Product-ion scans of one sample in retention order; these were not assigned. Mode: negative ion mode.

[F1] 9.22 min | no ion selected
mz = [255.2000];
intensity = [100];

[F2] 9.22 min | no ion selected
mz = [255.2000];
intensity = [100];

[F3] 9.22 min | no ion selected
mz = [255.2000];
intensity = [100];

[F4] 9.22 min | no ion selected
mz = [255.2000];
intensity = [100];

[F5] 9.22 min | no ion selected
mz = [288.2900];
intensity = [100];

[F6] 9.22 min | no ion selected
mz = [241.2000];
intensity = [100];

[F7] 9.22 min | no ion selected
mz = [241.0000];
intensity = [100];

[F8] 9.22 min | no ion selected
mz = [255.2000];
intensity = [100];

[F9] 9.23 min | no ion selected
mz = [255.2000];
intensity = [100];

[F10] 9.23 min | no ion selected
mz = [255.2000];
intensity = [100];

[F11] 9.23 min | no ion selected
mz = [255.2000];
intensity = [100];

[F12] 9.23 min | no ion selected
mz = [288.2900];
intensity = [100];

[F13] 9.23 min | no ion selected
mz = [241.2000];
intensity = [100];

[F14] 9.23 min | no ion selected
mz = [241.0000];
intensity = [100];

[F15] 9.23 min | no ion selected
mz = [255.2000];
intensity = [100];

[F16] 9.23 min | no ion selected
mz = [255.2000];
intensity = [100];

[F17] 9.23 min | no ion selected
mz = [255.2000];
intensity = [100];

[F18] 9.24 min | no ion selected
mz = [255.2000];
intensity = [100];

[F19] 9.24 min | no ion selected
mz = [288.2900];
intensity = [100];

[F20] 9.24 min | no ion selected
mz = [241.2000];
intensity = [100];

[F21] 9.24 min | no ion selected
mz = [241.0000];
intensity = [100];

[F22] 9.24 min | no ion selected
mz = [255.2000];
intensity = [100];

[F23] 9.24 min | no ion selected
mz = [255.2000];
intensity = [100];

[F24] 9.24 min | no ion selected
mz = [255.2000];
intensity = [100];

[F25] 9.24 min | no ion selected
mz = [255.2000];
intensity = [100];

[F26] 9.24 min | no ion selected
mz = [288.2900];
intensity = [100];

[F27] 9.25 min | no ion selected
mz = [241.2000];
intensity = [100];

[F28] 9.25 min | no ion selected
mz = [241.0000];
intensity = [100];

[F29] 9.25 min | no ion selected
mz = [255.2000];
intensity = [100];

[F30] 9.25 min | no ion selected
mz = [255.2000];
intensity = [100];

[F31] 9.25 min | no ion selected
mz = [255.2000];
intensity = [100];

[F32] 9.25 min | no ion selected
mz = [255.2000];
intensity = [100];

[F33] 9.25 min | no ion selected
mz = [288.2900];
intensity = [100];

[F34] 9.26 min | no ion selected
mz = [241.2000];
intensity = [100];

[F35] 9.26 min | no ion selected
mz = [241.0000];
intensity = [100];

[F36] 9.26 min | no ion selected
mz = [255.2000];
intensity = [100];

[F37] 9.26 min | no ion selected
mz = [255.2000];
intensity = [100];

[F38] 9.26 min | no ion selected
mz = [255.2000];
intensity = [100];

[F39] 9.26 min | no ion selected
mz = [255.2000];
intensity = [100];

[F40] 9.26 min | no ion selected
mz = [288.2900];
intensity = [100];

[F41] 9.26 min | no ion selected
mz = [241.2000];
intensity = [100];

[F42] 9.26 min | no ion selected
mz = [241.0000];
intensity = [100];

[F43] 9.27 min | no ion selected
mz = [255.2000];
intensity = [100];

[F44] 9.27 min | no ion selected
mz = [255.2000];
intensity = [100];

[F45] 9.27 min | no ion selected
mz = [255.2000];
intensity = [100];

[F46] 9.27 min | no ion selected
mz = [255.2000];
intensity = [100];

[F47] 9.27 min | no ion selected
mz = [288.2900];
intensity = [100];

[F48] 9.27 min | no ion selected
mz = [241.2000];
intensity = [100];

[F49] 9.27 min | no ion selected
mz = [241.0000];
intensity = [100];

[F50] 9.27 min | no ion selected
mz = [255.2000];
intensity = [100];

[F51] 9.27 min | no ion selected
mz = [255.2000];
intensity = [100];

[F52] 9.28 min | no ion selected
mz = [255.2000];
intensity = [100];

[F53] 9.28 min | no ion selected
mz = [255.2000];
intensity = [100];

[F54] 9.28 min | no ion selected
mz = [288.2900];
intensity = [100];

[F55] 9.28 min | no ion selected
mz = [241.2000];
intensity = [100];

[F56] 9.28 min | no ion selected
mz = [241.0000];
intensity = [100];

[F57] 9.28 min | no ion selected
mz = [255.2000];
intensity = [100];

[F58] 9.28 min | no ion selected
mz = [255.2000];
intensity = [100];

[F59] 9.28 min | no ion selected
mz = [255.2000];
intensity = [100];

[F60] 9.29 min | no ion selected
mz = [255.2000];
intensity = [100];

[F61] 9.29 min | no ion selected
mz = [288.2900];
intensity = [100];

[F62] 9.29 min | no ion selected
mz = [241.2000];
intensity = [100];

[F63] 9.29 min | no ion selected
mz = [241.0000];
intensity = [100];

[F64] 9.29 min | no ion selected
mz = [255.2000];
intensity = [100];

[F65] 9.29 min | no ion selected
mz = [255.2000];
intensity = [100];

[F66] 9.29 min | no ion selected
mz = [255.2000];
intensity = [100];

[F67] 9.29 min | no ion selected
mz = [255.2000];
intensity = [100];

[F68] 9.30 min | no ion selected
mz = [288.2900];
intensity = [100];

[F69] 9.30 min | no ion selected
mz = [241.2000];
intensity = [100];

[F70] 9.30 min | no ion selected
mz = [241.0000];
intensity = [100];

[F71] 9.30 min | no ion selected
mz = [255.2000];
intensity = [100];

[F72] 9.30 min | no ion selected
mz = [255.2000];
intensity = [100];

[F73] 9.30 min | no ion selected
mz = [255.2000];
intensity = [100];

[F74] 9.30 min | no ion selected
mz = [255.2000];
intensity = [100];

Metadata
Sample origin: Mus musculus
Mass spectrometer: Agilent 6460 QQQ
Sample: material: liver metabolite extract with MED1 condensates; treatment: MED1 low-complexity domain with 150 nM RNA; metabolite timing: added before incubation; extract: no heat step; method: standard dilution 1 in 20; fraction: input
Project: Biomolecular condensates create phospholipid-enriched microenvironments (Part 6)
Accession: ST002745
